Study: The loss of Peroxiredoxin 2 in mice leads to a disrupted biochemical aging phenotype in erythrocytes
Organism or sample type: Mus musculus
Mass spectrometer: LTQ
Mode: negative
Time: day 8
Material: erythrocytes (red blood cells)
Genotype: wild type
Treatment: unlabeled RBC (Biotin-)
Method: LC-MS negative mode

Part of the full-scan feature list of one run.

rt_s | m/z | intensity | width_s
352 | 459.5 | 1.8e4 | 5
352 | 436.4 | 1.6e4 | 2
352 | 347.4 | 2.7e4 | 37
352 | 842.0 | 2.0e4 | 4
353 | 184.1 | 4.2e4 | 52
353 | 404.4 | 3.3e4 | 38
353 | 862.1 | 2.0e4 | 18
353 | 775.0 | 1.8e4 | 2
353 | 329.3 | 1.6e4 | 12
354 | 137.1 | 1.7e4 | 50
354 | 311.4 | 1.1e5 | 2
354 | 885.6 | 9.6e4 | 8
354 | 373.0 | 2.0e4 | 7
355 | 569.9 | 2.3e4 | 2
355 | 887.6 | 2.1e4 | 9
355 | 786.5 | 2.0e4 | 7
355 | 564.6 | 1.7e4 | 10
355 | 106.4 | 4.1e4 | 4
356 | 473.9 | 5.4e4 | 2
356 | 461.1 | 1.6e4 | 2
357 | 135.1 | 3.0e4 | 62
357 | 860.1 | 9.0e4 | 19
357 | 836.0 | 3.3e4 | 8
357 | 367.4 | 1.9e4 | 4
358 | 166.1 | 4.0e4 | 54
359 | 861.1 | 4.7e4 | 19
359 | 372.7 | 2.1e4 | 14
360 | 837.1 | 1.8e4 | 10
360 | 847.2 | 2.4e4 | 13
360 | 480.3 | 9.7e4 | 2
360 | 339.3 | 2.5e4 | 3
360 | 541.3 | 2.3e4 | 3
360 | 542.0 | 2.2e4 | 3
360 | 866.1 | 1.8e4 | 8
361 | 570.0 | 9.0e4 | 3
361 | 556.0 | 5.4e4 | 3
361 | 500.0 | 2.6e4 | 2
361 | 763.5 | 1.6e4 | 11
361 | 875.6 | 3.3e4 | 39
361 | 517.5 | 2.2e4 | 28
362 | 846.2 | 4.5e4 | 16
362 | 134.2 | 1.8e4 | 51
362 | 124.1 | 5.9e4 | 43
362 | 762.6 | 3.0e4 | 9
362 | 835.6 | 2.3e4 | 4
362 | 881.0 | 1.7e4 | 7
363 | 859.5 | 5.5e4 | 4
363 | 346.4 | 8.2e4 | 38
363 | 106.3 | 4.0e4 | 3
363 | 761.7 | 1.8e4 | 19
364 | 646.6 | 3.4e4 | 32
364 | 880.0 | 3.0e4 | 11
364 | 874.6 | 4.8e4 | 39
364 | 836.5 | 2.0e4 | 4
364 | 858.2 | 1.8e4 | 12
364 | 822.3 | 1.6e4 | 10
365 | 171.2 | 2.1e4 | 51
365 | 595.9 | 3.4e4 | 2
365 | 834.5 | 3.7e4 | 7
366 | 446.4 | 5.4e4 | 39
367 | 857.6 | 1.7e4 | 5
367 | 173.1 | 6.0e4 | 34
367 | 662.7 | 1.7e4 | 9
368 | 165.1 | 8.7e4 | 53
368 | 648.7 | 5.0e4 | 36
368 | 860.2 | 4.4e4 | 4
368 | 106.1 | 2.6e4 | 5
368 | 119.1 | 2.2e4 | 49
368 | 647.7 | 1.9e4 | 31
368 | 836.1 | 2.4e4 | 8
369 | 759.6 | 4.0e4 | 40
369 | 373.2 | 2.1e4 | 7
369 | 764.5 | 8.3e4 | 9
369 | 718.6 | 1.9e4 | 25
369 | 167.2 | 1.7e4 | 49
370 | 465.4 | 1.4e5 | 2
370 | 526.8 | 3.8e4 | 2
370 | 763.9 | 2.0e4 | 7
371 | 765.5 | 4.1e4 | 9
371 | 164.2 | 4.0e4 | 54
372 | 859.7 | 2.7e4 | 5
373 | 831.7 | 1.7e5 | 17
373 | 833.0 | 8.4e4 | 2
373 | 102.2 | 1.6e4 | 28
374 | 832.6 | 1.6e5 | 12
374 | 185.2 | 3.7e4 | 69
374 | 106.4 | 5.2e4 | 11
375 | 818.2 | 1.1e5 | 8
375 | 833.5 | 5.8e4 | 3
375 | 873.6 | 6.2e4 | 40
376 | 409.4 | 9.4e4 | 3
378 | 159.1 | 4.3e4 | 24
378 | 161.1 | 2.9e4 | 49
378 | 145.0 | 1.3e5 | 11
380 | 151.1 | 2.5e4 | 41
380 | 103.2 | 2.2e4 | 47
380 | 163.2 | 4.0e4 | 55
382 | 229.0 | 2.5e4 | 8
383 | 133.2 | 7.3e4 | 12
390 | 146.1 | 3.6e4 | 2
